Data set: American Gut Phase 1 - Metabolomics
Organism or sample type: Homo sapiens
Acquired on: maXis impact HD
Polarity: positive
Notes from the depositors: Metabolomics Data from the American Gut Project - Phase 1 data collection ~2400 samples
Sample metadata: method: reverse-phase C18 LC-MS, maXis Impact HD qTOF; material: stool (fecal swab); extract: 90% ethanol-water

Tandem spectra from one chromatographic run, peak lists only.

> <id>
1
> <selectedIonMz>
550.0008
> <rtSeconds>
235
#,ProductMz,Relative [%]
1,80.0541,29
2,87.0440,26
3,89.0581,93
4,90.0612,7
5,102.0670,22
6,111.0726,7
7,113.0562,10
8,124.0812,36
9,131.0685,12
10,133.0846,100
11,134.0888,8
12,144.0718,6
13,146.0941,26
14,155.0986,46
15,157.0849,6
16,164.1004,10
17,166.0922,6
18,177.1119,96
19,199.1313,16
20,210.1152,7
21,221.1369,23
22,243.1491,10
23,244.1634,9
24,265.1617,7
25,267.8201,6
26,287.1685,7
27,534.2549,9
28,547.3345,9
END

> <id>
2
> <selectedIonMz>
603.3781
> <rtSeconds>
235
#,ProductMz,Relative [%]
1,89.0594,13
2,125.0965,4
3,133.0840,8
4,177.1091,4
5,197.1149,5
6,215.1268,100
7,216.1295,11
8,259.1537,13
9,303.1808,18
10,347.2007,5
11,567.3375,16
12,568.3437,8
13,585.3474,17
14,586.3516,8
15,603.3804,21
END

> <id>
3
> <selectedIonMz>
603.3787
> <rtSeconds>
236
#,ProductMz,Relative [%]
1,89.0581,6
2,125.0960,6
3,133.0865,11
4,177.1117,6
5,197.1168,5
6,215.1277,100
7,216.1308,14
8,259.1536,19
9,303.1809,15
10,347.2087,7
11,567.3372,11
12,568.3362,6
13,585.3507,16
14,586.3504,5
15,603.3779,22
END

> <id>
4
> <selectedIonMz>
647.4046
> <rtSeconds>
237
#,ProductMz,Relative [%]
1,89.0591,13
2,133.0854,11
3,177.1093,4
4,215.1275,100
5,216.1302,10
6,259.1537,12
7,303.1785,13
8,347.2034,5
9,611.3635,7
10,629.3732,13
11,630.3823,6
12,647.4059,25
END

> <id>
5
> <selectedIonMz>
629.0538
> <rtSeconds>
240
#,ProductMz,Relative [%]
1,80.0547,15
2,89.0604,78
3,105.0588,10
4,124.0800,18
5,133.0610,12
6,133.0855,100
7,144.0768,13
8,150.0927,11
9,166.0885,39
10,177.1121,53
11,188.1012,20
12,199.1272,13
13,210.1188,13
14,215.1288,30
15,221.1382,40
16,232.1344,21
17,235.1041,12
18,243.1367,13
19,265.1691,11
20,283.1518,11
21,301.8442,15
22,303.1724,10
23,325.0659,11
24,437.2337,11
25,466.2142,11
26,507.2555,11
27,621.7070,22
28,622.3687,12
END

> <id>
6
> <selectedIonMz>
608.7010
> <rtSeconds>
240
#,ProductMz,Relative [%]
1,89.0589,59
2,99.1216,11
3,124.0817,32
4,133.0880,50
5,134.0856,15
6,144.0782,10
7,161.0650,10
8,175.0963,18
9,177.1105,43
10,180.1012,100
11,199.1253,41
12,211.1236,10
13,215.0878,10
14,221.1390,32
15,242.0989,12
16,243.1512,25
17,298.1639,10
18,303.1327,13
19,303.1691,58
20,315.1259,11
21,315.2058,12
22,358.1918,10
23,383.0693,11
24,392.1415,10
25,424.2263,10
26,492.5608,11
27,549.3350,11
28,606.0014,10
END

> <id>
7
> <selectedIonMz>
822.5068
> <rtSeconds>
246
#,ProductMz,Relative [%]
1,89.0580,9
2,133.0847,9
3,136.0830,4
4,169.0946,3
5,177.1078,7
6,197.1170,7
7,215.1270,80
8,216.1326,9
9,245.2535,3
10,259.1583,12
11,303.1867,5
12,347.2085,5
13,435.2698,4
14,659.5780,4
15,787.4536,6
16,805.4771,9
17,806.4792,3
18,822.5091,100
END

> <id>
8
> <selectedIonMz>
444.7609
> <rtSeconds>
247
#,ProductMz,Relative [%]
1,89.0576,39
2,97.1012,11
3,102.0686,11
4,111.0425,11
5,118.0954,10
6,131.0764,10
7,134.0853,11
8,183.0305,10
9,205.0117,11
10,207.1125,11
11,215.1255,91
12,233.1816,16
13,254.1442,11
14,259.1552,13
15,270.1215,10
16,305.1339,11
17,350.7206,11
18,359.2007,12
19,361.7076,20
20,362.2100,10
21,383.2237,12
22,384.1899,11
23,406.0731,10
24,416.2491,10
25,426.2762,14
26,427.2448,100
27,427.7484,27
28,443.2161,16
END

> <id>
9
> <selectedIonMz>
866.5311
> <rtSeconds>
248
#,ProductMz,Relative [%]
1,81.0346,6
2,89.0574,16
3,91.0546,7
4,133.0890,10
5,151.0797,9
6,167.0884,6
7,175.1041,8
8,177.1109,8
9,215.1310,45
10,216.1283,20
11,259.1514,15
12,303.1794,11
13,304.1870,8
14,346.2048,8
15,383.2244,7
16,406.9939,7
17,409.3246,8
18,438.2694,7
19,452.2606,8
20,463.1461,8
21,471.9459,7
22,554.8384,8
23,573.5596,6
24,831.5055,9
25,859.1719,8
26,863.4741,8
27,863.9449,7
28,866.5364,100
END

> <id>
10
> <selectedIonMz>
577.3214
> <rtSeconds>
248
#,ProductMz,Relative [%]
1,87.0418,11
2,89.0602,30
3,124.0800,9
4,133.0838,39
5,144.0783,6
6,146.0743,6
7,146.0948,42
8,155.1010,10
9,166.0878,6
10,172.1356,6
11,173.1336,10
12,177.1096,26
13,190.1230,7
14,197.7718,6
15,211.1102,8
16,221.1360,8
17,243.1377,6
18,249.1733,6
19,300.1927,9
20,309.1344,6
21,315.1880,6
22,317.7032,6
23,361.1930,8
24,420.7054,7
25,476.3497,8
26,575.3241,12
27,575.5932,7
28,577.3135,100
END

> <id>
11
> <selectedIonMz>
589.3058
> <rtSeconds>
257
#,ProductMz,Relative [%]
1,87.0416,7
2,89.0606,11
3,177.1128,8
4,188.1076,11
5,240.1276,8
6,253.1991,7
7,254.1461,7
8,299.1364,18
9,329.1608,8
10,343.1689,10
11,346.1840,19
12,347.1981,10
13,370.1840,8
14,388.1959,8
15,405.1975,11
16,406.2112,14
17,413.2956,9
18,421.2351,10
19,464.2194,56
20,465.2263,44
21,466.2294,26
22,467.2397,11
23,507.1995,7
24,519.0101,10
25,524.0232,8
26,571.2902,7
27,586.4135,8
28,589.3097,100
END

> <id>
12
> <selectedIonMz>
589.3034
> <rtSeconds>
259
#,ProductMz,Relative [%]
1,89.0582,22
2,102.0683,15
3,133.0842,21
4,155.0951,9
5,221.1420,32
6,244.1372,10
7,245.1594,11
8,251.0767,9
9,299.1346,27
10,314.1437,9
11,329.1624,10
12,333.1827,20
13,338.2087,10
14,346.1931,23
15,365.9910,9
16,392.2010,17
17,406.2123,19
18,407.2155,13
19,421.2227,10
20,433.1888,11
21,447.2299,14
22,464.2212,46
23,465.2199,44
24,466.2377,58
25,466.7701,10
26,467.2448,23
27,571.2936,22
28,589.3059,100
END

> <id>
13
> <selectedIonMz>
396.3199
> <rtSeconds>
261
#,ProductMz,Relative [%]
1,88.0461,58
2,111.0490,50
3,116.0040,55
4,121.0978,85
5,135.1148,80
6,163.0862,60
7,177.1019,65
8,185.0248,48
9,217.1349,100
10,219.1368,50
11,220.0687,45
12,243.2051,100
13,265.9455,65
14,284.1169,63
15,288.1144,55
16,290.0524,45
17,294.1903,53
18,309.2084,53
19,325.2147,58
20,335.0735,82
21,335.2212,43
22,347.0978,60
23,379.1533,55
24,381.0971,58
25,388.1805,80
END

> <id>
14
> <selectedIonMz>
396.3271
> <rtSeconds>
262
#,ProductMz,Relative [%]
1,87.0444,5
2,113.0641,6
3,125.0983,3
4,171.0550,4
5,185.0930,4
6,208.0038,5
7,209.0863,4
8,212.9888,5
9,231.0953,4
10,236.1607,4
11,237.1093,4
12,251.0924,4
13,292.1314,4
14,298.1513,4
15,301.1652,3
16,313.2926,4
17,324.8477,7
18,327.3532,6
19,329.9573,4
20,350.7054,7
21,353.7639,6
22,355.9481,5
23,365.9809,7
24,376.8412,4
25,380.1923,4
26,394.2202,4
27,394.3059,6
28,396.3246,100
END

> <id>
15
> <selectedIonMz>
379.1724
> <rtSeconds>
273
#,ProductMz,Relative [%]
1,95.0924,8
2,107.0837,7
3,113.0546,9
4,117.0643,11
5,129.1021,9
6,158.9879,7
7,159.0707,10
8,159.1178,13
9,161.1395,9
10,171.0685,11
11,212.8938,9
12,261.1386,8
13,277.1129,8
14,296.3192,8
15,297.2307,7
16,299.0918,7
17,307.1183,12
18,319.1562,10
19,320.1559,11
20,346.0199,10
21,351.1806,10
22,352.1771,10
23,355.2074,7
24,362.2156,15
25,369.0081,10
26,377.1776,10
27,377.2335,9
28,379.1729,100
END

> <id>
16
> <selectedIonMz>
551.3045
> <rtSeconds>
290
#,ProductMz,Relative [%]
1,95.0850,7
2,96.0888,8
3,133.0978,9
4,137.1018,11
5,147.1161,7
6,149.0963,16
7,189.1261,11
8,189.1614,8
9,201.0910,7
10,213.1707,10
11,235.1740,6
12,239.1135,6
13,241.1768,6
14,255.1364,7
15,266.1151,7
16,283.1363,9
17,315.1311,16
18,328.1288,10
19,343.1514,8
20,365.2636,11
21,393.2181,7
22,454.3365,8
23,473.5141,7
24,505.2852,6
25,509.3732,8
26,525.2932,8
27,548.2958,7
28,551.3098,100
END

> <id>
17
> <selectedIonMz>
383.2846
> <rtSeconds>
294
#,ProductMz,Relative [%]
1,171.1377,100
2,172.1436,6
3,365.2521,11
END

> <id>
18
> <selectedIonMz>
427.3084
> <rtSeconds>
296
#,ProductMz,Relative [%]
1,171.1375,100
2,172.1402,13
3,409.2786,21
4,410.2826,5
END

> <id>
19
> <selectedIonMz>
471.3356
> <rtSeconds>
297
#,ProductMz,Relative [%]
1,89.0593,4
2,171.1378,100
3,172.1418,12
4,453.3051,16
5,454.3079,6
6,471.3342,4
END

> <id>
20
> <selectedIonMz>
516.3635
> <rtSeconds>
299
#,ProductMz,Relative [%]
1,89.0589,4
2,133.0860,4
3,171.1375,100
4,172.1408,10
5,497.3317,19
6,498.3353,5
7,514.3585,22
END

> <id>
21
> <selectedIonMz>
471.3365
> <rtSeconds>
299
#,ProductMz,Relative [%]
1,89.0597,5
2,171.1376,100
3,172.1409,9
4,453.3038,15
END

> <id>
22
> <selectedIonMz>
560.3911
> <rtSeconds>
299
#,ProductMz,Relative [%]
1,89.0591,5
2,133.0854,6
3,171.1374,100
4,172.1407,10
5,541.3583,20
6,542.3613,6
7,558.3845,41
END

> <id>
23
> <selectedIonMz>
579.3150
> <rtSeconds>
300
#,ProductMz,Relative [%]
1,118.0961,3
2,124.0745,2
3,133.0866,3
4,150.0964,2
5,155.0719,3
6,166.0918,2
7,171.1409,4
8,202.1656,2
9,211.1677,2
10,219.1279,4
11,221.1344,2
12,236.1380,2
13,261.1219,2
14,265.1456,2
15,268.1525,2
16,269.0213,2
17,285.1186,3
18,305.1551,2
19,311.1065,2
20,319.1052,2
21,356.2320,2
22,401.2849,2
23,457.2266,2
24,483.2903,5
25,506.7509,3
26,572.7445,2
27,577.3234,10
28,579.3138,100
END

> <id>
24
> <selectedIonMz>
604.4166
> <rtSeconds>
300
#,ProductMz,Relative [%]
1,89.0590,6
2,133.0851,6
3,171.1375,100
4,172.1406,12
5,585.3834,17
6,586.3875,4
7,602.4108,55
END

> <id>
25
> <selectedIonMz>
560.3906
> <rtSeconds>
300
#,ProductMz,Relative [%]
1,89.0591,5
2,133.0847,5
3,171.1376,100
4,172.1406,11
5,541.3591,20
6,542.3622,7
7,558.3859,42
END

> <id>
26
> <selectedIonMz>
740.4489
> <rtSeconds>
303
#,ProductMz,Relative [%]
1,171.1381,2
2,595.3348,4
3,596.3434,2
4,736.4921,2
5,737.4980,2
6,740.4490,100
END

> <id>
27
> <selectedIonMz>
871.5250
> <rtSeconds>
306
#,ProductMz,Relative [%]
1,89.0549,3
2,141.0699,4
3,159.1027,4
4,171.1371,8
5,187.1127,3
6,235.1366,3
7,276.1589,3
8,323.2061,4
9,339.1679,3
10,405.1663,3
11,411.1432,3
12,413.2674,3
13,417.2612,3
14,447.2412,3
15,477.2485,3
16,479.2721,4
17,481.3073,3
18,501.0521,3
19,504.6819,3
20,607.5187,3
21,754.5758,3
22,776.5193,3
23,790.5663,4
24,792.9606,3
25,867.5687,7
26,868.5721,8
27,869.3824,4
28,871.5239,100
END

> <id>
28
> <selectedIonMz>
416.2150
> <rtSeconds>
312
#,ProductMz,Relative [%]
1,119.0848,100
2,120.0881,8
3,135.0798,15
END

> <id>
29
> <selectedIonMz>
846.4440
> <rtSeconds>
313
#,ProductMz,Relative [%]
1,119.0849,69
2,120.0898,12
3,135.0798,17
4,281.1386,15
5,415.2119,100
6,416.2140,29
7,417.2169,5
8,432.2363,29
9,433.2394,19
10,437.1910,22
END

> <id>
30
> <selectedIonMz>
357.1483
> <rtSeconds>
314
#,ProductMz,Relative [%]
1,109.0511,10
2,137.1272,7
3,166.9882,9
4,173.1182,10
5,183.0856,9
6,197.1119,7
7,199.0475,7
8,231.1463,8
9,255.0824,10
10,255.2060,7
11,314.1827,5
12,332.1979,13
13,332.2292,9
14,333.1847,7
15,355.2605,21
16,357.1486,100
END

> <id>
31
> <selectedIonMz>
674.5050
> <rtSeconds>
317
#,ProductMz,Relative [%]
1,84.0536,17
2,102.0648,16
3,117.0904,67
4,131.0679,31
5,157.1070,15
6,159.1168,14
7,161.0970,16
8,175.1296,32
9,227.0930,23
10,233.1811,19
11,245.1409,14
12,281.1536,19
13,315.2647,14
14,330.2004,15
15,333.0326,26
16,343.1330,31
17,353.1514,16
18,357.1456,100
19,358.1573,15
20,359.1447,35
21,378.2613,14
22,381.1761,15
23,531.0467,18
24,590.1036,18
25,594.9951,17
26,627.0403,19
27,671.3841,19
28,674.5120,85
END

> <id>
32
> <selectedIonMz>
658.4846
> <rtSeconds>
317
#,ProductMz,Relative [%]
1,85.0639,7
2,101.0931,16
3,117.0905,100
4,118.0946,22
5,121.1018,7
6,133.0871,10
7,135.0998,16
8,175.1307,98
9,176.1362,16
10,195.1388,9
11,199.1272,9
12,214.1166,10
13,233.1771,35
14,291.2160,25
15,309.2354,8
16,324.7172,11
17,330.2215,8
18,331.1606,11
19,357.1412,9
20,407.2991,8
21,493.2748,9
22,523.3862,14
23,642.3419,9
24,644.6556,12
25,655.3165,8
26,655.3657,9
27,656.3475,8
28,658.4810,11
END

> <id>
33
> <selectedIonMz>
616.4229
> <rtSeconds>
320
#,ProductMz,Relative [%]
1,89.0584,47
2,124.0821,36
3,185.1572,50
4,187.1436,35
5,221.1421,38
6,227.9265,37
7,232.9273,58
8,243.9367,62
9,245.9343,100
10,246.9228,48
11,248.9140,74
12,271.9333,49
13,289.9397,38
14,290.9283,80
15,309.9596,55
16,311.9462,48
17,331.9579,35
18,336.9458,45
19,393.9757,87
20,463.2405,35
21,471.2024,43
22,475.9945,48
23,540.0167,69
24,549.3487,50
25,558.0114,56
26,596.3342,35
27,613.3629,37
28,616.4281,77
END

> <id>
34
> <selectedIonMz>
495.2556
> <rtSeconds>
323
#,ProductMz,Relative [%]
1,102.0626,6
2,119.0904,12
3,133.0821,8
4,146.8784,8
5,165.0930,12
6,166.1007,6
7,173.1372,7
8,175.1510,8
9,184.0725,49
10,235.1721,6
11,301.2465,8
12,315.1947,6
13,317.2132,8
14,323.2705,7
15,325.2755,11
16,337.1942,6
17,341.6684,6
18,375.2131,7
19,377.1882,6
20,380.3012,6
21,435.2377,8
22,437.2092,12
23,461.3163,7
24,471.1477,7
25,477.3741,6
26,493.2429,15
27,493.3437,7
28,495.2576,100
END

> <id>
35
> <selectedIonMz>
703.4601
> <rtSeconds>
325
#,ProductMz,Relative [%]
1,124.0804,18
2,133.1004,23
3,163.1184,13
4,171.0578,11
5,179.9396,11
6,211.1380,16
7,217.1423,11
8,265.1471,11
9,319.2440,10
10,325.2552,10
11,326.7106,10
12,337.2570,20
13,338.2582,11
14,345.2065,11
15,354.1731,11
16,355.2622,71
17,356.2715,18
18,357.2802,32
19,358.1540,13
20,371.1639,43
21,372.1651,32
22,373.2759,100
23,374.2707,12
24,375.2885,12
25,581.2598,19
26,647.8770,11
27,700.3725,11
28,701.4015,11
END

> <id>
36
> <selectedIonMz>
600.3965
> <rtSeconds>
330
#,ProductMz,Relative [%]
1,87.0421,26
2,131.0715,12
3,133.0852,10
4,147.1080,7
5,171.1360,100
6,172.1423,15
7,180.0912,7
8,199.1335,7
9,201.1237,6
10,223.0679,6
11,252.1706,6
12,283.7227,7
13,292.0797,6
14,292.2316,6
15,311.9151,7
16,312.1874,7
17,327.0703,6
18,339.2880,20
19,340.2950,14
20,361.2587,6
21,441.6997,7
22,522.3099,6
23,581.2979,9
24,591.3149,7
25,597.2653,10
26,598.3675,9
27,598.6092,7
28,600.3986,74
END

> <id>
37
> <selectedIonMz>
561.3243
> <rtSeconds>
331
#,ProductMz,Relative [%]
1,86.0951,8
2,118.9312,7
3,143.0861,10
4,147.1142,9
5,163.1127,7
6,189.0935,9
7,189.1603,13
8,199.1243,9
9,199.1498,13
10,201.1608,7
11,215.1811,9
12,221.1566,8
13,241.1922,9
14,254.1417,8
15,261.1805,11
16,319.2305,12
17,321.1955,8
18,376.1230,7
19,379.2449,10
20,395.0811,8
21,419.1689,9
22,439.2723,8
23,450.1431,7
24,483.3054,9
25,485.2234,9
26,499.2899,9
27,516.3297,8
28,561.3278,100
END

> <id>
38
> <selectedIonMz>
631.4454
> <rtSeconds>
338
#,ProductMz,Relative [%]
1,89.0590,6
2,133.0854,7
3,199.1689,100
4,200.1726,15
5,613.4171,12
6,631.4466,19
END

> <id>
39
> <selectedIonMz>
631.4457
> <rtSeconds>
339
#,ProductMz,Relative [%]
1,89.0601,5
2,133.0855,5
3,199.1691,100
4,200.1728,12
5,613.4165,14
6,631.4472,14
END

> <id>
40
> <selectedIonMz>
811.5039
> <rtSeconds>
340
#,ProductMz,Relative [%]
1,89.0602,1
2,95.0475,1
3,147.0778,1
4,155.0763,1
5,165.0752,1
6,177.1151,1
7,191.9649,1
8,199.1691,10
9,200.1725,4
10,221.1359,1
11,330.8057,1
12,385.1788,1
13,431.2693,1
14,439.2757,1
15,451.2408,1
16,453.3101,1
17,554.9397,1
18,592.3814,1
19,625.3828,1
20,639.3475,2
21,709.2762,1
22,733.5484,1
23,751.3683,2
24,753.3533,1
25,807.5571,5
26,808.5459,4
27,809.5624,1
28,811.5057,100
END

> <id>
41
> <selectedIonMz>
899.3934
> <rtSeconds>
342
#,ProductMz,Relative [%]
1,85.1073,8
2,118.0794,9
3,118.0930,7
4,144.0781,8
5,153.0719,7
6,167.0909,7
7,183.1170,6
8,227.1320,7
9,253.1538,7
10,257.1538,14
11,274.2545,8
12,291.2097,12
13,372.1622,10
14,451.2052,8
15,479.2797,8
16,488.0913,7
17,537.2629,7
18,656.1973,10
19,718.3281,7
20,784.7886,7
21,798.6292,7
22,818.3619,7
23,820.5670,7
24,837.3953,10
25,839.3547,11
26,896.4101,11
27,897.4169,43
28,899.3832,100
END

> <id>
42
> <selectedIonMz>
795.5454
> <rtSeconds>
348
#,ProductMz,Relative [%]
1,133.0854,3
2,148.0832,3
3,175.1285,3
4,269.2123,3
5,285.0933,3
6,297.1771,3
7,313.1242,3
8,355.2067,3
9,383.2983,4
10,409.2018,3
11,450.3041,3
12,453.3020,3
13,454.3170,3
14,476.2717,3
15,501.2351,3
16,615.3195,3
17,617.3593,3
18,631.3615,4
19,646.0869,4
20,694.4705,5
21,721.0800,3
22,721.9173,4
23,763.4537,4
24,773.0048,4
25,792.5787,5
26,793.4612,3
27,793.5018,3
28,795.5469,100
END

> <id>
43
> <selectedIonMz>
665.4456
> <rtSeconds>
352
#,ProductMz,Relative [%]
1,83.0856,2
2,89.0582,2
3,133.0893,2
4,161.1284,3
5,171.1362,2
6,177.1077,3
7,178.1213,2
8,199.1303,2
9,201.1589,2
10,223.1608,2
11,263.1523,2
12,285.1601,2
13,285.2293,2
14,341.2088,2
15,343.2236,8
16,500.2524,2
17,547.2745,2
18,585.3226,2
19,587.3162,2
20,608.3099,2
21,645.4913,2
22,662.4337,2
23,662.5024,3
24,663.0690,2
25,663.3376,3
26,663.3745,3
27,663.5145,2
28,665.4471,100
END

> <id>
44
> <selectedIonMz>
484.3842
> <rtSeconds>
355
#,ProductMz,Relative [%]
1,85.1031,14
2,89.0594,33
3,90.0606,6
4,117.0889,4
5,133.0839,28
6,177.1104,22
7,185.1889,7
8,221.1379,5
9,229.2139,13
10,274.2463,4
11,283.1714,6
12,327.2041,17
13,341.1848,5
14,467.3594,100
15,468.3617,41
16,484.3868,82
END

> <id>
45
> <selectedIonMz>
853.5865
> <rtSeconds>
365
#,ProductMz,Relative [%]
1,89.0589,3
2,103.0384,2
3,121.0611,2
4,127.1471,2
5,133.0881,3
6,164.0991,2
7,164.9281,2
8,171.1429,2
9,215.1195,2
10,233.0811,2
11,247.1987,3
12,272.1298,2
13,303.7993,2
14,341.1721,2
15,525.2510,3
16,573.3407,2
17,615.3550,2
18,791.0448,2
19,792.4274,2
20,794.7729,2
21,823.1686,2
22,849.4931,2
23,849.5727,2
24,849.6342,3
25,850.5233,2
26,850.6323,3
27,851.5360,5
28,853.5910,100
END

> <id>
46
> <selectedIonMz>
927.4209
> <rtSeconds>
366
#,ProductMz,Relative [%]
1,143.0561,5
2,143.0856,5
3,175.1460,5
4,181.1013,7
5,201.1723,4
6,225.1723,4
7,247.2089,5
8,249.1680,5
9,305.2073,6
10,305.2284,7
11,417.3683,5
12,479.3228,4
13,507.2779,5
14,627.3064,4
15,628.3145,7
16,687.3484,6
17,805.3866,5
18,807.3835,8
19,865.3957,8
20,867.4069,13
21,868.3926,15
22,923.0682,7
23,923.4537,6
24,923.5850,13
25,924.0979,7
26,925.4487,19
27,925.5657,24
28,927.4243,100
END

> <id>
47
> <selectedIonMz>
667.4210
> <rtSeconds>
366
#,ProductMz,Relative [%]
1,89.0585,100
2,119.0845,16
3,124.0787,24
4,126.0489,16
5,127.1512,19
6,131.0679,18
7,133.0852,97
8,165.0875,17
9,166.0902,23
10,177.1151,45
11,199.1688,28
12,221.1347,16
13,232.1277,28
14,243.1457,43
15,247.2047,17
16,254.1425,16
17,291.2268,26
18,309.1719,24
19,363.1812,21
20,407.2021,25
21,419.2437,19
22,451.2274,20
23,661.3948,17
24,664.0753,18
25,664.3787,17
26,664.4452,17
27,665.4261,45
28,665.7545,32
END

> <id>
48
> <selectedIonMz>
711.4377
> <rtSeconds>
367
#,ProductMz,Relative [%]
1,85.1003,18
2,89.0585,43
3,121.0636,17
4,124.0791,11
5,131.0672,12
6,133.0850,48
7,146.0931,21
8,168.1084,12
9,175.0974,12
10,177.1131,41
11,188.1013,15
12,243.1217,14
13,247.2053,25
14,265.1642,20
15,276.1545,14
16,291.2305,37
17,322.1978,11
18,407.2093,16
19,529.2810,13
20,703.7696,16
21,704.1031,26
22,704.4371,22
23,705.4283,15
24,708.4473,16
25,709.3428,50
26,709.4499,50
27,709.7842,94
28,711.4308,100
END

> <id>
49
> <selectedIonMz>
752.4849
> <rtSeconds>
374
#,ProductMz,Relative [%]
1,89.0590,3
2,133.0846,4
3,177.1118,1
4,227.2009,2
5,228.2055,2
6,551.3041,3
7,749.4503,12
8,749.9541,11
9,750.4565,5
10,750.9526,2
11,752.4859,100
END

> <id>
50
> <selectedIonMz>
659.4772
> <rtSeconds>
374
#,ProductMz,Relative [%]
1,89.0587,8
2,133.0853,10
3,177.1122,6
4,227.2005,100
5,228.2038,14
6,641.4481,12
7,642.4520,5
8,659.4776,20
END

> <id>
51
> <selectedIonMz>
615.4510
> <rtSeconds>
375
#,ProductMz,Relative [%]
1,89.0590,6
2,133.0851,8
3,177.1111,4
4,227.2002,100
5,228.2036,14
6,597.4210,12
7,598.4240,5
8,615.4514,15
END
